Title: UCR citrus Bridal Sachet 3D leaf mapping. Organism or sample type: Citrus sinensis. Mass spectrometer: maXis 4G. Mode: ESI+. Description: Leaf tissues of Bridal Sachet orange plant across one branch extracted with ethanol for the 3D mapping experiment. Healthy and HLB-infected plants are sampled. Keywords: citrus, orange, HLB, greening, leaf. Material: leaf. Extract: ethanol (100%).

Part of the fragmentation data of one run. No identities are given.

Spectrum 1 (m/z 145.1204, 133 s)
   Ion m/z      Abund
=====================
    81.066          5
   109.097        100
   110.098         13
   127.107         21
   145.120         16

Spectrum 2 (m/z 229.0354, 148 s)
   Ion m/z      Abund
=====================
    81.028         13
    85.034         15
    97.026         23
   103.046         13
   105.057         12
   109.027         15
   109.098         13
   115.037         28
   127.037         31
   128.947         13
   143.003         11
   144.025         13
   145.051         14
   146.023         14
   153.051         19
   157.014         13
   158.996         14
   159.064         13
   163.015         13
   163.940         19
   174.093         14
   177.065         23
   186.036         27
   188.996         13
   191.013         15
   191.039         12
   199.966         13
   203.155         16
   208.808         14
   209.011         28
   210.038         12
   220.032         39
   224.983         13
   225.151         14
   227.021        100
   229.034         87

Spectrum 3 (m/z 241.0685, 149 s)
   Ion m/z      Abund
=====================
    87.049          8
   110.106         15
   121.021          8
   127.036          9
   128.010          9
   135.110         12
   150.026          8
   153.005          7
   153.048         12
   155.992          9
   159.056          9
   170.010          7
   171.011          9
   177.002          7
   177.052          8
   179.000          9
   181.049         22
   185.006          8
   185.025          7
   186.035         16
   187.031          7
   191.016          9
   195.041         19
   197.013         10
   205.001          9
   208.041          9
   209.011         14
   215.025          8
   220.030         26
   220.281         12
   227.024         16
   229.037         80
   231.034          7
   234.976          8
   237.034          8
   241.068        100

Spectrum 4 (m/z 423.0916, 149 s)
   Ion m/z      Abund
=====================
   122.030         13
   137.060         13
   153.053          6
   161.016          6
   175.030          6
   195.048          5
   197.080          7
   212.076         13
   227.048          8
   261.085          7
   271.043          6
   279.175          8
   304.921          9
   324.053          6
   328.946          8
   339.879          6
   343.953          8
   352.123         10
   364.119          7
   379.098         23
   423.093        100

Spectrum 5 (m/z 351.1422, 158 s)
   Ion m/z      Abund
=====================
    81.030          8
   107.082          5
   126.996         25
   153.017          7
   161.130          5
   182.990          3
   189.009          5
   199.026          7
   240.969          6
   243.068          8
   247.129         66
   248.133         24
   249.136          6
   251.064          7
   265.142         23
   266.129          7
   271.059          5
   287.136          5
   288.164          7
   311.120          5
   317.132          4
   324.089          4
   329.931          3
   347.062          6
   351.144        100

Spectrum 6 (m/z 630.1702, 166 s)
   Ion m/z      Abund
=====================
    85.023         12
   153.017         13
   177.054         14
   303.087        100
   304.091         21
   331.096          5
   345.094          4
   359.050          7
   377.051          8
   395.064          7
   401.061          4
   413.120          4
   431.134          7
   449.145         16
   465.142         18
   466.150          7
   476.117         17
   477.123          6
   503.090          6
   611.198          9
   630.168         26

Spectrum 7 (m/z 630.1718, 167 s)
   Ion m/z      Abund
=====================
    85.024         11
   129.052         11
   147.063         16
   153.018         16
   177.055          8
   178.059          4
   195.029          4
   303.087        100
   303.128          5
   304.090         25
   305.093          5
   325.075          7
   331.101         10
   345.092          6
   395.063         10
   431.130          4
   449.143         19
   450.153          8
   465.136         13
   476.116         27
   483.112          5
   485.118          6
   487.137          4
   503.094          4
   611.196          8
   630.169         28

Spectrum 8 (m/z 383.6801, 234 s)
   Ion m/z      Abund
=====================
   133.085          8
   151.116          8
   172.057         11
   177.098          7
   196.072          8
   199.045          6
   211.978          7
   213.041          6
   242.034          6
   245.085          7
   259.003          5
   261.097          5
   265.026          3
   287.091          5
   288.145          7
   296.092          5
   298.133          6
   308.071          6
   312.153          8
   313.148         12
   337.173          5
   346.680         15
   354.666         10
   360.673         12
   361.155          9
   363.145          4
   366.168          5
   368.674         13
   374.672         39
   375.175          6
   376.677          8
   383.674        100

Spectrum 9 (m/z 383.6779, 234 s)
   Ion m/z      Abund
=====================
   130.059          8
   154.021          9
   159.118         11
   183.968          7
   191.004          5
   202.066         12
   210.074         16
   237.078          8
   239.100         15
   245.122         10
   253.114         16
   256.088         12
   276.907          9
   285.095          8
   296.124         10
   300.010          7
   303.128         14
   309.128          9
   311.121          8
   321.135          7
   324.087          8
   324.123         10
   326.201          6
   331.023         11
   331.235         12
   341.087          7
   345.040          6
   347.164          7
   359.669         12
   360.169         11
   368.671         34
   374.668         21
   375.177         13
   377.127         12
   382.035         10
   383.676        100

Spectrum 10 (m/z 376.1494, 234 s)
   Ion m/z      Abund
=====================
   130.065         16
   131.066          7
   149.009          6
   170.055          7
   171.062          4
   228.055          6
   229.162          4
   264.073          4
   265.051          7
   266.089          6
   267.057          4
   276.075          4
   276.209          4
   280.893          4
   304.092          5
   304.122          6
   312.114          6
   322.288          3
   322.343          3
   351.173          4
   353.149          3
   355.112          4
   357.154          5
   362.147          4
   363.149          4
   367.140          6
   369.157          4
   372.115          6
   376.149        100

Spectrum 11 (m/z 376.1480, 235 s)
   Ion m/z      Abund
=====================
   115.050          2
   130.063          7
   145.048          2
   150.010          2
   170.055          3
   185.039          1
   204.987          2
   215.030          1
   219.083          2
   233.019          1
   234.102          2
   235.036          1
   244.071          1
   261.055          2
   262.944          1
   266.091          4
   272.061          1
   293.135          2
   295.233          2
   307.101          2
   313.126          1
   321.107          2
   322.116          2
   333.130          2
   348.138          3
   360.684          1
   369.006          2
   376.148        100

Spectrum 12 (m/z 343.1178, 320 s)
   Ion m/z      Abund
=====================
    89.054          4
   131.008          3
   133.066          4
   153.013          8
   159.038          3
   174.994          3
   181.010          5
   229.979          2
   239.077          3
   264.017          5
   266.065          2
   268.947          3
   281.083          3
   281.106          4
   282.089          6
   283.094          3
   284.078          3
   285.074          9
   295.064          3
   297.083          2
   298.079          6
   299.089          7
   300.059          5
   300.091          8
   309.077          8
   310.080          7
   311.053          6
   311.081         10
   312.105          4
   313.067         20
   314.082          5
   327.087          9
   328.097         17
   328.881          2
   331.204          5
   343.120        100
